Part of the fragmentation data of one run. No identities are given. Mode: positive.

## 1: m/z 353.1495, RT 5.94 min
49.0425 35.72
97.0079 42.85
97.9906 35.72
115.0276 65.19
120.0455 38.40
127.0312 41.97
137.0075 37.50
139.0208 37.50
141.0067 100.00
143.0128 37.50
159.1089 40.19
182.0261 47.31
190.9683 36.60
228.1287 36.60
250.8671 38.40
257.0235 48.22
284.7315 43.75
284.8356 61.62

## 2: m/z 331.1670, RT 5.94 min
97.9886 35.60
116.9838 36.45
118.0540 31.35
121.0617 100.00
121.1033 32.20
132.9332 38.99
133.0732 34.74
138.1281 33.89
149.0983 38.99
152.1346 36.45
183.0669 39.82
219.0378 96.63
221.0505 33.89
239.8743 44.92
240.2631 71.19
258.8359 38.13
275.1187 39.82
299.1844 31.35

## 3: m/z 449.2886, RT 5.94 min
152.9828 13.16
165.1583 21.06
184.9379 24.73
194.8690 31.57
209.0552 17.37
215.0928 16.85
248.9257 13.16
257.2469 16.85
296.1967 16.32
298.0837 22.11
334.8174 14.73
336.9550 14.73
341.2286 17.37
353.1726 16.32
404.2109 20.53
412.1124 24.73
447.2879 18.95
449.2843 100.00

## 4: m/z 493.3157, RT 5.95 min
107.9677 79.07
115.0543 74.19
149.9258 87.10
171.0575 70.97
187.0743 58.06
196.0935 67.74
207.0226 59.68
215.0548 74.19
220.9292 62.90
262.9736 70.97
265.1698 91.97
266.2242 69.35
302.8414 59.68
361.2432 67.74
366.6579 100.00
377.4032 77.42
381.1866 69.35
455.3377 80.65

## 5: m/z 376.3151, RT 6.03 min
98.8594 20.74
107.0843 19.36
110.0959 20.28
118.1556 23.05
123.1140 57.62
128.9587 21.20
198.0633 23.05
199.9924 24.89
202.1047 35.03
203.1063 24.43
224.9112 21.20
232.0716 25.34
232.9336 24.43
275.0318 27.66
311.2919 100.00
312.3054 22.58
333.1404 19.36
368.3500 49.78

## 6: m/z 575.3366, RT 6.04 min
158.0135 18.63
235.1722 21.57
250.1738 21.57
272.7292 27.44
277.1816 21.57
278.1699 19.12
299.1617 100.00
299.2495 16.66
301.1503 22.55
301.1981 19.60
303.2327 18.63
307.1549 23.03
317.1677 25.98
397.8769 18.63
432.7863 21.08
446.8530 21.57
561.3145 20.09
573.3847 18.14

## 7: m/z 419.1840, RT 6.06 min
51.9818 13.07
96.0419 17.31
109.0957 15.55
112.0531 17.31
133.0824 15.91
140.1425 15.91
147.1096 15.20
153.9173 16.61
199.0787 13.07
202.0978 27.20
225.0188 15.55
230.0598 18.73
283.2757 15.55
296.1655 17.31
296.7004 16.26
348.7741 16.61
414.0785 13.78
419.1835 100.00

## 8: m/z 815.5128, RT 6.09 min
226.9397 22.41
243.9856 14.14
341.4052 13.10
359.2009 16.89
361.8146 11.38
366.6998 11.04
392.0624 11.04
401.1952 11.38
408.9869 10.69
525.4756 13.10
528.9279 11.38
593.4418 13.79
720.9359 12.41
729.4061 13.79
766.9785 13.79
792.3204 11.04
803.5089 13.45
815.5138 100.00

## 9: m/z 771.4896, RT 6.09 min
157.0743 5.83
167.9144 7.24
171.0549 5.83
176.9941 5.83
219.1695 5.98
306.1722 6.77
331.1744 11.97
366.1321 8.50
479.2541 6.14
507.2688 5.98
530.2425 6.62
531.8112 7.09
597.3125 6.14
660.7303 6.62
685.3608 9.29
699.4119 6.46
731.8094 5.98
771.4874 100.00

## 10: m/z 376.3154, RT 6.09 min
98.9485 40.99
99.0416 40.99
102.0904 100.00
103.0955 38.53
123.1114 41.80
124.1161 39.36
140.1401 36.89
145.0408 34.42
167.0283 52.44
179.9215 35.25
250.9396 44.26
286.2145 36.06
311.3036 41.80
312.3010 37.70
312.3361 37.70
327.0652 52.44
368.3482 54.10
369.3459 39.36

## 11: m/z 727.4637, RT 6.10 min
203.0554 8.79
214.1102 8.59
271.1474 8.98
287.1379 9.57
306.8692 10.94
312.1602 13.09
375.2101 8.20
394.9091 9.57
395.8233 10.55
480.2568 9.77
480.9593 8.01
498.1649 9.77
535.1027 8.01
559.7693 8.59
566.0358 9.18
606.2085 8.40
724.9067 8.01
727.4576 100.00

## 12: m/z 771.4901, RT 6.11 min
133.9724 6.39
155.0726 8.07
200.0994 6.70
214.1159 6.39
219.1723 6.39
229.1127 7.46
244.2685 7.92
276.1222 6.54
306.1686 6.85
419.2340 8.22
447.3119 6.09
479.2408 6.09
507.2596 8.07
546.1539 7.15
551.2919 7.00
677.1517 7.00
745.7831 7.61
771.4853 100.00

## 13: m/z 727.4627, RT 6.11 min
77.1129 4.95
127.0334 5.18
186.0764 5.41
234.1594 5.18
271.2096 5.18
287.1479 5.53
315.1833 5.53
322.8635 6.34
337.8909 5.99
343.1209 5.53
375.2374 4.95
400.2229 5.30
403.2189 5.76
435.2181 7.72
496.3893 5.87
641.3391 11.41
722.4487 5.53
727.4583 100.00

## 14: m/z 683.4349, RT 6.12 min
171.0679 7.53
183.0991 7.89
199.0924 8.06
200.1082 8.42
202.0808 9.32
216.1010 9.32
232.1444 9.86
240.8802 8.42
246.1035 8.25
315.1953 9.68
357.1388 8.78
371.2068 7.71
373.9041 8.06
375.0635 10.57
452.5471 9.14
558.2819 7.89
648.3408 8.96
683.4277 100.00

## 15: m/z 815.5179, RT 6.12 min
107.9615 34.55
287.1547 32.74
303.1357 47.27
356.9094 39.99
390.0666 28.17
393.8495 45.46
394.3119 38.18
458.8055 40.92
461.1406 30.00
463.8673 37.28
476.7430 31.81
542.8980 31.81
595.4603 40.92
606.4043 36.35
613.6899 26.37
639.7084 45.46
661.0166 24.55
815.5101 100.00

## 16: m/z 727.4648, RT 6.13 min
287.1606 3.14
322.8134 3.76
366.1358 3.97
375.1945 3.20
391.1833 3.14
419.1870 3.56
434.8801 3.62
479.2433 3.27
507.2103 3.41
556.9048 3.76
559.3453 3.14
562.7775 3.14
574.3386 3.07
640.4084 3.14
641.3659 5.78
642.3669 3.34
717.4926 3.27
727.4576 100.00

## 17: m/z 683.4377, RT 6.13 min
93.9622 5.38
127.0357 4.57
171.0568 4.66
214.1130 6.63
215.0795 5.47
215.1073 4.57
227.1214 7.98
228.1376 5.11
250.0608 4.93
258.1510 4.57
335.1321 4.30
345.2035 4.30
438.7613 4.39
597.3184 8.33
637.3898 4.84
664.8653 4.48
680.4550 5.65
683.4315 100.00

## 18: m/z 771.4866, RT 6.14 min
140.1353 13.55
177.0973 14.75
219.1694 20.32
227.1226 13.94
301.1292 13.15
349.0491 21.51
400.8842 15.14
427.8772 16.74
465.1328 17.53
485.8824 16.33
556.1348 14.34
634.7544 13.94
662.5834 16.74
685.3703 13.94
735.9232 15.14
740.6878 14.34
768.3293 13.94
771.4792 100.00

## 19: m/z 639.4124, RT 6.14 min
106.0118 80.91
146.9986 63.26
156.0730 64.71
171.0540 100.00
199.1035 85.34
201.0832 82.40
257.1319 67.65
273.9206 64.71
332.1602 60.32
347.1682 70.59
354.0199 76.52
369.1431 77.97
375.2100 88.28
419.2096 66.20
520.8291 72.08
554.2354 66.20
567.3374 61.76
636.4103 66.20

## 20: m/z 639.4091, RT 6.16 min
141.0605 5.13
178.8126 4.07
188.0610 3.99
199.0929 4.40
226.9457 5.46
243.1157 4.81
287.1457 5.30
301.1350 9.13
303.1393 6.20
336.7833 3.99
347.1516 4.97
361.1891 15.23
365.1192 3.99
525.7056 3.99
553.2993 10.76
554.3102 6.68
635.2912 4.07
639.4042 100.00

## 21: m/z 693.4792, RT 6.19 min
245.0769 8.75
301.1419 3.60
304.2491 3.43
339.3412 3.95
372.2816 3.86
383.1357 3.60
391.0381 4.81
413.1917 4.03
416.1829 3.69
419.1871 6.61
489.1783 4.64
495.7818 3.52
525.2709 3.86
591.3872 3.52
606.7277 3.95
617.6209 3.43
689.1165 3.60
693.4716 100.00

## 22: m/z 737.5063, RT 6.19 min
133.0777 72.68
156.9495 69.05
204.9771 79.96
212.9756 83.60
233.0702 70.89
260.8989 74.53
341.2026 69.05
353.1440 72.68
387.0572 72.68
396.2785 100.00
412.3222 72.68
435.8143 78.17
495.0154 69.05
505.3337 69.05
546.8842 89.08
549.1954 85.44
650.8873 79.96
688.9441 83.60

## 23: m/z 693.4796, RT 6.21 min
149.0229 7.68
217.1261 6.43
219.0956 7.06
267.2577 6.90
283.2654 7.21
297.0877 8.94
301.1359 8.15
360.8722 7.37
374.0656 6.59
413.2644 6.59
419.1877 16.30
422.7827 6.74
427.8851 6.43
466.8038 6.43
586.3108 6.43
593.3636 6.90
689.0328 6.59
693.4776 100.00

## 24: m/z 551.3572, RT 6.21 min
56.0747 8.17
117.9588 7.28
139.0863 8.47
154.0925 7.58
166.9458 7.58
188.0609 7.28
215.0885 11.00
259.1143 9.95
281.0220 7.43
307.3433 8.76
308.9225 7.58
322.2663 7.87
324.2453 7.73
389.2256 7.43
465.2451 35.06
466.2504 12.78
483.7303 9.21
551.3552 100.00

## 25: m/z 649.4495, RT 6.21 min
113.0433 4.14
226.9485 3.43
245.1152 4.22
265.3316 3.61
275.2298 4.22
278.1266 3.61
304.9716 3.61
375.1519 3.78
378.9589 3.78
388.3387 4.14
444.2481 4.57
491.0509 4.31
511.4144 3.87
537.0746 5.98
548.2161 4.14
573.4084 3.96
647.4539 3.96
649.4490 100.00

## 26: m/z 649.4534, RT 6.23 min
177.1107 4.37
215.1542 4.16
311.2326 5.41
341.2435 4.37
364.8689 4.06
369.1893 4.06
375.2488 4.79
391.7237 4.89
457.8599 5.51
481.2302 5.10
482.2600 4.37
511.4872 5.41
518.6832 4.06
531.8206 4.16
579.3058 4.68
630.4846 4.79
646.0425 4.16
649.4504 100.00

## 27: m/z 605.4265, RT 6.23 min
96.8904 3.33
239.0397 4.57
257.1480 3.49
295.0401 4.24
307.2495 3.74
316.2353 3.49
337.1781 3.83
366.0218 3.49
368.8872 3.41
389.0652 4.66
437.2302 5.58
439.2454 3.58
479.2499 3.33
480.7762 4.66
504.1671 3.99
522.7209 4.16
545.6567 3.74
605.4191 100.00

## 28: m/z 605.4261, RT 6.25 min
149.0425 3.02
175.1506 2.59
256.1340 3.44
277.1685 2.59
293.0979 2.66
296.1282 2.66
367.8900 2.59
376.8351 4.49
378.8198 3.02
387.7745 3.02
388.0842 2.66
390.2477 2.66
437.2369 4.14
450.7411 3.30
497.8052 2.66
505.8443 4.00
508.7134 3.16
605.4216 100.00

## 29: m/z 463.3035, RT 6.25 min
157.0494 9.53
173.0732 10.52
203.9157 15.65
245.8765 11.25
289.0975 10.02
297.0709 11.49
310.8289 11.25
319.0482 11.49
324.8911 11.49
337.1451 15.89
339.1765 9.53
347.1591 11.74
352.2770 11.25
378.2002 10.27
391.2116 9.53
392.2280 11.49
454.0560 11.74
463.3025 100.00

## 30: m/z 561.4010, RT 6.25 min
181.1143 4.10
239.0951 3.17
277.0061 4.19
293.2444 3.17
346.9959 3.35
389.0062 4.10
393.2038 6.15
394.2488 3.45
395.0832 3.17
395.2058 3.92
454.9216 3.63
494.8254 3.17
505.3297 4.01
514.6926 4.57
516.8895 4.47
542.4346 5.13
547.0849 3.26
561.3947 100.00

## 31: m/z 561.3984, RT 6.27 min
99.0415 4.88
133.1029 4.88
170.1033 5.19
203.1686 5.19
215.1479 4.78
241.8819 4.98
278.0901 6.54
360.8947 4.98
375.9927 4.98
384.1374 5.71
393.2080 8.10
394.4103 4.88
407.1328 5.61
421.8950 5.19
523.3254 4.67
528.5611 4.57
529.0783 4.98
561.3934 100.00

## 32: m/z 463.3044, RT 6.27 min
111.0418 5.35
119.0920 4.71
142.0716 5.67
157.0666 5.67
183.7891 4.50
199.0935 7.82
199.9894 5.46
215.0750 4.93
247.9560 5.35
265.0884 5.67
278.1797 5.03
287.8969 4.71
310.7091 6.74
318.0034 4.71
337.1579 5.03
377.1942 10.71
439.4950 5.25
463.2993 100.00

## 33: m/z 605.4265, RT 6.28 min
132.8940 25.42
135.0041 23.73
203.0636 24.29
224.9081 24.85
261.8834 29.93
282.1208 29.37
283.1246 24.29
291.2229 23.73
313.1981 26.56
313.9100 23.17
315.1945 100.00
343.9138 28.81
391.2898 24.85
473.1466 27.12
508.4658 29.93
553.7195 28.25
557.3459 27.12
605.4203 73.44

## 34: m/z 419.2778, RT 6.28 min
142.0550 13.23
196.0821 11.71
200.9278 10.94
208.9657 13.99
217.0967 11.45
219.1751 10.43
239.1593 13.23
244.9687 10.18
287.2691 13.23
293.1360 10.94
299.8523 11.45
315.1031 11.19
324.8727 12.21
335.1485 10.69
339.7591 10.43
345.1958 11.71
361.1952 11.96
419.2740 100.00

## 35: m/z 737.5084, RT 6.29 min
147.9363 18.91
167.1387 21.40
217.8922 34.33
221.0710 19.90
265.9219 20.40
306.2520 24.38
380.8170 20.40
382.8433 20.90
393.1188 19.40
405.9208 20.90
514.6738 19.40
516.7938 21.89
554.9989 19.90
561.7576 20.40
587.7429 23.88
735.4582 22.39
735.4960 25.37
737.5026 100.00

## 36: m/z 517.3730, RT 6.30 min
237.1658 3.33
274.8269 3.49
275.2032 2.69
282.1408 2.69
292.2325 4.35
300.0521 3.33
310.8214 2.53
336.2680 2.61
350.1753 3.41
400.1588 4.43
411.0498 2.77
416.1989 3.80
439.2696 3.25
464.5272 2.69
476.5643 2.61
502.1080 4.04
507.5146 3.25
517.3695 100.00

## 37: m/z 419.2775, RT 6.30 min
125.9855 13.55
139.0065 14.16
142.0597 12.35
155.0674 14.16
156.0778 16.26
187.0713 12.05
229.1516 12.05
250.9171 14.76
288.1874 14.76
293.1291 25.61
294.1286 13.55
296.1825 12.65
340.3499 15.66
378.1067 13.26
379.8581 13.55
380.1879 12.65
408.3988 15.66
419.2738 100.00

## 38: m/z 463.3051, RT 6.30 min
112.0466 14.28
113.0708 11.21
127.0355 11.49
144.0786 10.93
150.9852 13.16
167.1078 14.28
194.8660 9.80
233.2311 10.36
281.0186 14.28
289.1395 23.80
335.1302 10.93
344.9776 11.21
355.8043 12.89
377.2055 12.32
397.4796 10.36
420.3020 13.16
459.5600 16.53
463.3028 100.00

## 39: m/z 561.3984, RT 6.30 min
82.9306 93.30
126.0928 73.34
133.0730 100.00
139.9161 58.34
140.9942 63.33
196.9610 58.34
301.1392 79.97
302.1382 63.33
311.1267 65.00
327.9544 78.33
381.4153 61.65
415.2898 59.98
460.3070 90.02
462.1964 59.98
464.2998 59.98
504.2645 66.64
518.2064 61.65
559.4154 61.65

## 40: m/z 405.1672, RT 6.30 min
67.9795 43.41
73.0311 43.41
104.9671 46.22
110.0916 37.74
133.0656 100.00
149.0082 52.83
158.9205 43.41
174.1114 43.41
192.8954 41.50
233.1187 44.34
246.2070 39.62
280.1850 44.34
282.0371 42.46
287.1510 46.22
305.1730 39.62
318.8416 36.79
325.9642 56.59
332.2252 41.50

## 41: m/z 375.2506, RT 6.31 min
45.0566 31.88
101.0582 36.21
117.1064 34.47
123.1145 41.38
140.1399 31.03
143.0055 38.79
197.9231 33.62
229.1847 46.56
238.0893 34.47
249.1125 36.21
262.1508 47.41
280.2050 43.97
289.1444 38.79
304.1690 32.76
311.2864 33.62
312.3145 51.71
315.1955 35.35
375.2480 100.00

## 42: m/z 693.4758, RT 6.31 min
180.9667 28.39
226.9574 32.91
240.9232 29.69
313.1698 23.88
376.9117 25.17
393.0990 23.88
418.3619 36.13
423.1428 23.23
440.5053 34.84
443.1326 25.81
550.9315 23.23
556.0027 24.51
602.6696 25.81
604.7628 23.23
606.0459 27.10
651.4302 29.03
691.4012 24.51
693.4696 100.00

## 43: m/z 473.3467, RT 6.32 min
110.1021 3.47
112.0361 2.79
121.0988 2.86
133.9839 3.67
167.1208 3.67
235.1502 3.60
242.9326 2.86
251.1759 3.27
305.1384 3.95
305.1628 2.99
327.1117 2.93
343.1539 2.93
371.2261 5.78
388.2524 3.13
405.1594 3.88
430.2476 3.27
430.2806 2.93
473.3418 100.00

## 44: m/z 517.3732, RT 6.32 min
115.0179 14.25
132.9950 15.50
145.0407 14.87
188.0418 14.87
243.7926 12.02
247.8620 12.34
247.9028 12.02
252.1673 12.66
260.9342 11.71
266.9649 13.93
301.1462 14.87
310.1341 15.50
396.9919 16.14
402.8510 13.29
403.8544 11.71
498.9600 11.71
515.4283 14.56
517.3700 100.00

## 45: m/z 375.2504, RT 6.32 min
102.0813 40.70
111.1153 38.06
121.0988 32.74
123.1091 51.32
154.0134 35.40
158.0961 46.02
163.1512 36.28
171.9227 43.36
192.9121 34.52
198.1332 34.52
209.8846 37.16
220.9497 30.98
230.9147 48.68
239.0763 48.68
241.0686 38.94
297.0987 38.06
306.2137 41.60
375.2488 100.00

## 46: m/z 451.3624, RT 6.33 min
123.1135 55.57
132.9881 54.44
133.0823 100.00
134.0853 50.00
148.1228 63.33
168.9346 58.89
229.1577 46.66
253.8580 50.00
273.9533 43.33
280.8519 60.01
283.1750 53.32
305.1801 42.21
322.8276 45.56
344.9149 50.00
386.7009 41.11
391.1915 45.56
435.2368 41.11
449.2839 43.33

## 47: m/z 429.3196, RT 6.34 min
129.9801 7.67
197.8168 8.81
203.1176 8.81
214.0809 6.85
216.1214 6.85
269.2202 7.50
272.1051 7.01
290.9073 7.01
323.2212 13.38
325.3825 6.85
337.0206 8.48
348.7701 8.32
349.2312 8.00
365.3820 8.48
368.3534 7.34
386.2119 8.65
411.2883 9.14
429.3151 100.00

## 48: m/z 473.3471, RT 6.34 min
54.0191 87.27
188.1019 81.82
196.1714 87.27
220.9734 76.36
227.1015 74.55
245.2213 70.91
260.8667 67.27
305.1698 83.64
308.3736 100.00
339.1725 89.09
349.8489 65.45
354.2595 89.09
375.2831 98.18
387.1630 72.73
407.1692 94.55
422.1161 74.55
430.1280 67.27
450.2845 87.27

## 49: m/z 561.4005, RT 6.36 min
161.1288 9.53
184.1644 9.94
220.1487 8.11
250.8606 8.72
282.1209 7.91
296.1862 10.55
301.1498 10.14
327.9259 9.12
340.3135 8.92
373.9656 9.33
377.2058 8.52
413.1917 8.11
421.0698 8.72
449.3178 7.91
497.4585 8.52
543.3849 7.71
554.2352 8.11
561.3958 100.00

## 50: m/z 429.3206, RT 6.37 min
90.9764 9.75
101.9447 9.75
139.1076 9.96
145.0408 8.74
159.0637 9.15
166.1010 8.74
170.9531 10.36
174.0932 9.96
202.1148 17.88
248.1224 8.74
259.9095 11.18
306.8866 10.16
310.1834 9.55
356.7666 9.55
358.8750 9.15
422.8650 9.75
427.2805 8.94
429.3162 100.00

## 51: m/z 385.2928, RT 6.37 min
169.0434 7.41
175.0136 10.85
177.1609 7.14
207.7708 15.61
209.1156 10.31
216.9035 8.20
232.1718 12.70
235.0161 14.03
250.9805 8.47
259.0409 10.85
274.0294 12.17
301.0429 9.00
301.1534 10.58
312.3114 12.17
340.3504 11.11
356.1503 10.05
368.2565 9.79
385.2900 100.00

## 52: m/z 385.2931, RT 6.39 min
126.1288 50.88
137.0984 35.35
147.9873 37.06
160.9874 43.12
161.1264 39.65
171.0654 39.65
171.1435 36.21
185.1139 37.06
193.8839 38.79
217.1205 37.06
224.0555 46.56
288.8742 43.97
310.1660 43.12
324.3783 45.68
341.8835 37.94
359.2448 37.94
368.3427 38.79
385.2928 100.00

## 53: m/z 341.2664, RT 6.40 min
109.1062 32.64
123.0761 40.82
127.9684 31.64
133.0571 50.00
154.0902 50.00
159.0989 47.95
195.9653 46.95
210.1214 45.92
211.1295 28.56
212.1285 39.79
223.0912 39.79
232.8669 41.85
241.0719 54.10
250.9144 45.92
270.1029 32.64
301.1258 28.56
301.1915 44.90
341.2640 100.00

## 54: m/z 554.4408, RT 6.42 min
87.0852 13.79
102.0909 12.29
115.0372 9.91
123.1158 35.77
128.0968 10.99
132.9836 9.48
133.0479 17.46
133.1053 9.70
143.9999 11.21
266.8708 9.91
283.2579 80.18
340.3186 100.00
341.3218 43.31
347.8082 11.21
357.1539 9.27
475.1451 10.35
511.2618 9.91
554.4424 18.32

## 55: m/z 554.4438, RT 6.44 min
101.0264 14.72
119.0813 18.10
124.1227 15.03
132.8597 15.65
216.9181 17.79
260.1698 16.56
283.2593 100.00
284.2691 38.96
300.3112 14.72
311.9281 17.18
340.3192 61.33
341.3234 30.66
341.3693 14.42
355.8912 14.42
366.3440 23.93
402.9832 15.95
551.3622 25.46
552.3524 24.23

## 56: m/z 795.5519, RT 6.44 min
107.9636 7.40
138.1327 7.87
175.9549 9.78
184.1294 8.11
240.8988 8.11
242.9483 8.11
320.8675 8.59
327.1840 11.22
339.1251 9.78
383.1827 8.11
404.8954 10.26
473.2511 8.36
483.7833 7.87
512.4282 7.40
515.2797 12.89
532.5871 8.36
733.0051 7.87
795.5425 100.00

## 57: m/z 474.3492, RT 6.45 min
102.0975 86.51
107.9615 94.24
135.0112 100.00
156.9446 100.00
236.9976 71.12
251.0499 63.46
301.1292 73.08
314.0938 69.22
329.1671 88.47
329.7958 67.32
332.0950 69.22
365.9341 69.22
371.3645 84.61
372.3510 63.46
404.2068 71.12
436.3924 65.39
468.2417 65.39
472.0957 65.39

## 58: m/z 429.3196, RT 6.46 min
131.0647 16.58
161.1312 12.23
198.1304 12.77
202.1127 13.59
203.8330 14.14
218.0804 13.85
226.1157 14.14
228.1495 11.41
253.0721 14.94
289.8490 11.68
297.1735 11.41
309.0834 11.41
313.1735 11.41
320.8601 12.23
359.3613 18.20
360.8646 13.32
376.0468 12.23
429.3170 100.00

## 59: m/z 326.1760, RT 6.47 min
103.0509 20.52
128.1710 20.90
131.1058 21.64
135.0990 17.54
149.1225 19.78
155.0675 19.40
182.0923 18.65
183.1000 30.59
217.0733 20.90
220.1162 29.47
222.0843 19.03
225.1142 18.65
236.1012 22.01
238.1102 27.61
256.0923 19.40
266.1129 53.71
284.1263 100.00
285.1347 40.67

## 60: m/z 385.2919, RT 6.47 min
117.0009 15.27
123.1113 11.53
129.9823 10.09
145.0311 12.10
151.9504 12.39
172.0793 15.84
175.0161 14.40
184.8863 11.53
202.1373 11.24
227.9000 10.66
240.8430 11.53
254.8484 14.99
259.1368 16.14
289.1513 14.70
312.0650 15.27
340.7725 11.53
347.1587 13.26
385.2864 100.00

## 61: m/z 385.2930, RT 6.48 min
116.1070 23.54
123.1201 21.26
161.1262 23.99
164.9715 26.71
172.1080 17.20
199.9219 14.93
209.8673 9.05
240.8368 22.62
249.1233 32.13
263.8552 31.23
309.1989 17.20
309.9448 15.38
311.1058 15.83
315.1491 23.54
337.2104 19.91
339.2310 13.12
369.3187 13.57
385.2906 100.00

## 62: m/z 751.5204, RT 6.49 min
203.1147 10.64
230.0172 8.98
293.9227 8.75
306.9421 11.58
355.2640 9.22
368.3516 9.69
410.7958 9.69
412.8315 10.64
448.8241 9.45
465.3771 9.69
467.2339 11.58
551.1513 9.93
569.3138 9.45
637.7914 11.11
669.3373 9.45
712.3989 9.69
731.9593 9.93
751.5115 100.00

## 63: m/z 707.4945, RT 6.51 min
136.9189 4.14
186.0113 3.79
212.1719 4.67
223.9482 3.52
242.8366 3.52
280.0288 3.79
304.0687 3.70
332.9552 3.70
338.2093 4.05
407.0931 4.05
445.4491 3.88
528.6532 4.58
541.5077 3.61
551.1144 3.96
566.0072 3.79
566.6419 3.88
590.3038 3.88
707.4885 100.00

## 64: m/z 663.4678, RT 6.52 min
94.0413 2.31
111.1112 1.94
135.0043 2.27
210.1819 1.90
226.7688 2.31
309.2012 7.89
330.9933 1.94
336.2757 2.15
376.2209 2.44
381.2526 1.98
417.2639 2.11
459.6502 2.11
481.2646 3.05
496.2466 2.02
524.0229 2.23
530.8292 2.11
653.5512 1.94
663.4633 100.00

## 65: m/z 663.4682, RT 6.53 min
187.0660 2.47
258.9287 2.27
273.7855 2.08
277.8481 2.27
288.9180 2.76
309.2025 5.95
373.1655 2.08
377.1703 2.61
413.2710 2.27
438.2528 2.13
446.4409 2.08
461.4697 2.37
496.2829 3.19
558.9734 2.08
619.5071 2.18
621.0736 2.42
641.1288 2.08
663.4634 100.00

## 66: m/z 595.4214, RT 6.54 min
65.0962 14.72
110.0103 14.38
140.8384 13.05
172.1264 12.71
270.0243 15.72
273.1831 15.05
294.9065 15.38
309.1256 15.05
309.2013 100.00
310.2082 35.11
311.2162 32.45
321.2525 13.38
356.0676 18.05
431.0615 14.05
435.0336 13.38
446.8700 16.05
450.2635 15.38
487.2566 13.71

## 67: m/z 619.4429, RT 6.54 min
93.9506 2.80
223.8915 2.68
268.1958 2.62
303.1600 3.24
309.1991 2.68
325.6663 2.62
340.1814 3.18
340.2695 3.80
360.1127 2.68
393.9286 2.99
428.3219 3.42
437.2340 4.05
481.3258 2.80
489.8654 3.11
601.9522 2.68
616.2516 4.05
617.2501 3.24
619.4363 100.00

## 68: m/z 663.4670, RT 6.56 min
178.1052 12.67
251.0403 10.55
309.2072 25.59
311.2112 13.20
336.3084 11.61
357.1236 10.55
377.1661 12.67
381.1281 11.61
386.4779 12.67
439.1999 11.61
475.2924 12.67
476.2736 11.61
479.6939 11.61
495.2701 13.20
551.3537 12.93
552.3051 12.67
644.5552 13.72
663.4615 100.00

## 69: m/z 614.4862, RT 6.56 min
70.9204 45.17
133.0869 93.55
147.1144 49.46
157.0842 51.61
177.1143 39.79
184.8949 38.72
250.1612 55.91
265.1826 68.80
275.1869 44.09
283.1750 38.72
309.2144 46.24
327.1982 41.94
368.3343 100.00
391.8178 47.31
409.1637 66.65
420.7186 46.24
432.6663 45.17
435.7104 46.24

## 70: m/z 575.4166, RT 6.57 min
128.1035 2.42
158.1061 2.36
221.9450 2.42
282.1577 2.54
289.0566 2.83
294.2778 3.66
297.2391 2.95
305.6672 2.42
322.7383 2.48
342.2328 2.54
374.8514 2.42
418.7654 2.54
452.2929 2.42
472.8871 2.77
474.9583 2.42
489.2400 3.42
532.5362 3.36
575.4121 100.00

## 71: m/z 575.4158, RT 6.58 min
165.0814 1.49
182.0233 1.58
206.9365 1.34
256.1560 1.37
264.7905 1.43
312.2056 1.52
333.8672 1.64
382.1116 1.61
393.2162 3.82
395.1183 1.52
432.7117 1.34
443.2335 1.49
496.5797 1.37
500.0098 1.70
526.6913 1.64
548.5424 1.40
554.1741 1.64
575.4091 100.00

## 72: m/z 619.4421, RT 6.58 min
187.9872 10.81
201.1283 6.49
222.9305 7.03
286.9758 6.12
304.8256 6.12
334.0127 6.49
345.2477 6.85
369.3685 8.47
417.0075 6.30
423.8516 8.11
439.8749 9.55
487.3311 7.75
528.3645 7.03
564.6060 7.03
578.0745 6.49
611.3793 7.39
617.3586 6.49
619.4409 100.00

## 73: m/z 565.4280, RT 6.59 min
97.0902 37.62
102.0854 39.60
115.0435 52.49
121.0966 43.55
123.1157 41.58
151.1492 62.35
178.0972 44.56
202.1203 48.51
208.0719 59.42
220.9379 50.49
236.8227 52.49
263.1864 44.56
368.3440 95.07
369.3520 44.56
391.8768 47.53
563.3757 100.00
563.4384 40.60
565.4256 66.36

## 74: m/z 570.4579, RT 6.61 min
102.0934 44.63
120.0868 45.46
133.0846 38.84
155.0403 37.18
157.1141 40.50
177.1131 39.67
190.1579 40.50
193.0228 41.33
284.1942 36.35
309.1980 39.67
311.2890 37.18
312.2866 31.40
313.3286 44.63
351.6644 33.06
368.3447 100.00
369.3725 38.84
401.1671 33.89
492.0661 33.89

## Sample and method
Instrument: maXis
Sample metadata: extract: methanol; dose: 10 µM; run type: standard
Data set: NIH Pharmacologically Active Library
MassIVE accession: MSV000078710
